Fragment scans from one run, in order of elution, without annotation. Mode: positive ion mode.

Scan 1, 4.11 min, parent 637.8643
113.057 11
133.086 6
166.088 9
171.147 8
177.108 10
180.099 14
199.143 24
199.180 75
200.151 8
221.132 8
227.173 100
228.181 17
229.148 9
239.146 9
245.123 6
303.170 16
312.228 10
319.154 8
319.182 7
326.242 79
327.248 9
349.180 6
359.161 6
362.204 9
363.194 10
371.180 7
376.218 6
387.180 6
425.312 36
426.306 7
475.287 9
489.289 8
489.329 6
588.376 17
621.289 15
622.288 6

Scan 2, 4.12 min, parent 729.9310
89.060 4
133.086 17
175.096 4
177.113 16
199.096 4
221.140 7
227.178 6
239.150 5
243.127 5
265.168 4
271.142 11
283.176 10
303.168 5
309.190 4
327.202 12
371.224 5
375.203 6
384.222 10
385.233 7
398.243 11
415.253 4
419.216 6
459.288 5
469.313 10
470.319 4
480.284 16
481.290 4
497.309 40
498.314 15
517.283 4
582.393 6
593.369 10
594.374 5
610.393 21
611.395 9
727.474 100

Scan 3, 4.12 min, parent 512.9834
87.044 11
89.061 33
99.043 7
111.046 6
113.061 13
131.068 7
133.085 100
134.087 9
136.074 8
151.095 7
155.069 8
173.078 8
177.111 63
178.118 6
180.106 9
181.102 6
195.120 11
199.095 18
221.138 18
229.154 12
239.147 18
243.121 11
261.129 8
265.165 9
283.174 17
287.143 8
303.171 8
327.203 10
349.182 11
371.227 9
375.189 7
393.207 7
415.250 14
437.245 10
459.276 14
481.265 9

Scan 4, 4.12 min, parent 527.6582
87.046 14
89.061 25
95.052 14
111.046 20
113.062 10
118.086 11
129.101 11
133.086 100
135.100 10
151.098 27
155.071 13
159.077 22
169.085 9
175.092 14
177.110 39
178.114 13
195.120 14
199.091 17
201.117 10
205.117 35
221.136 15
239.148 13
244.131 8
254.145 10
261.157 9
283.177 20
303.169 13
327.196 12
349.173 8
371.226 17
375.204 9
387.186 9
393.205 9
437.225 8
481.267 10
525.281 12

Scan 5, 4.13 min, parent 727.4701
133.082 11
172.071 43
186.121 13
199.181 36
213.157 19
214.118 21
227.174 48
231.170 15
243.142 16
253.221 11
271.138 82
272.140 10
284.194 21
285.153 35
327.199 16
339.199 22
353.214 21
356.226 25
367.198 14
370.241 29
384.220 100
385.222 25
398.239 67
399.241 20
452.287 43
453.280 10
469.308 51
470.314 16
480.280 40
497.305 95
498.302 26
593.359 20
610.387 12
611.390 11
710.438 11
727.464 47

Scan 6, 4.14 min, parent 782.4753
89.059 8
133.085 100
134.089 16
155.068 7
175.097 9
177.112 83
195.118 13
199.096 7
221.137 25
239.146 15
243.121 14
265.161 8
269.141 6
283.175 10
287.145 9
289.158 6
305.152 10
327.201 28
331.173 9
344.225 11
349.176 8
371.227 14
375.213 9
388.255 13
415.251 9
454.201 12
459.278 10
463.247 13
476.307 12
482.097 15
507.280 7
525.287 7
595.323 6
773.953 11
774.444 7
782.466 9

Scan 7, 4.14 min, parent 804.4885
89.059 13
131.069 7
133.084 100
177.110 40
195.118 9
199.092 7
215.137 6
219.120 10
221.137 24
239.149 20
261.120 6
265.154 8
303.161 10
309.180 8
313.167 8
327.196 12
329.208 6
332.175 8
345.231 8
349.186 7
371.224 18
415.253 10
419.237 8
433.285 6
437.239 11
460.277 7
463.247 18
476.302 6
503.299 7
525.279 7
527.293 6
547.339 6
608.383 8
688.375 8
783.734 6
802.451 6

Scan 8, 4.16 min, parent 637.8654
86.096 5
136.076 4
171.149 10
185.164 3
199.144 11
199.179 56
200.146 3
200.182 7
213.159 5
227.175 100
228.178 12
235.145 2
263.138 4
281.220 5
303.174 3
312.226 7
326.242 54
327.244 12
344.179 4
362.208 7
363.209 2
376.222 3
397.314 6
404.224 2
425.310 22
425.711 3
426.314 5
475.289 6
476.292 2
489.305 7
490.310 3
560.372 4
588.375 8
589.375 3
590.307 2
637.866 5

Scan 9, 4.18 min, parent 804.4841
87.046 16
89.060 16
133.086 100
137.057 9
175.094 7
177.111 44
178.120 5
195.124 8
205.109 6
219.124 5
221.137 19
239.148 11
261.134 7
283.169 9
303.167 9
309.191 12
327.201 11
331.175 12
349.192 6
353.208 6
371.226 13
375.200 9
388.254 6
393.206 6
415.255 9
419.225 7
432.278 6
437.225 6
454.190 7
463.256 6
472.159 6
474.155 5
507.270 6
521.323 7
525.270 6
551.306 8

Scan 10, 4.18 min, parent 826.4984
87.045 19
89.060 15
131.069 10
133.084 100
177.110 54
199.095 15
201.104 9
215.138 12
219.123 9
239.147 18
243.123 9
265.161 22
271.151 10
283.165 13
300.200 9
302.145 8
303.163 24
316.175 10
317.116 9
327.194 31
331.180 11
332.174 8
344.223 11
353.214 9
371.219 16
411.223 9
415.247 16
459.270 11
463.265 9
486.255 36
487.250 14
509.238 17
520.333 12
599.331 9
609.310 11
826.506 15

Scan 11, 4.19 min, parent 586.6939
89.060 13
110.072 7
133.086 100
134.088 6
152.065 7
162.091 6
177.111 31
178.113 7
195.117 6
197.124 7
202.083 6
217.104 9
221.135 32
225.102 7
229.156 8
283.171 12
287.148 6
303.173 10
305.150 11
327.192 10
331.165 6
371.221 12
388.251 5
393.188 6
401.215 7
415.241 9
416.244 7
437.233 7
459.274 6
464.168 12
465.183 11
503.301 8
547.321 8
569.291 6
569.330 7
584.223 6

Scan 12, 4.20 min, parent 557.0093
87.047 7
89.060 31
95.047 9
99.046 10
111.041 12
129.101 11
133.086 100
134.090 7
137.058 6
143.076 7
155.069 11
175.095 16
177.110 67
179.121 9
180.100 13
195.124 14
199.094 16
199.180 9
201.117 10
219.119 7
221.131 8
227.174 18
233.150 10
239.140 8
250.065 8
283.169 33
303.162 10
315.082 7
332.210 9
371.220 9
375.199 8
393.215 8
415.247 12
459.277 10
503.305 13
555.225 6

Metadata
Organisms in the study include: Homo sapiens, Bacteria
Acquired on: Orbitrap Fusion
Preparation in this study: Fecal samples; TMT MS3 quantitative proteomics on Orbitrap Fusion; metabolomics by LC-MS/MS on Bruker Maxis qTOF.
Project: UC Severity Multiomics MSV000082094
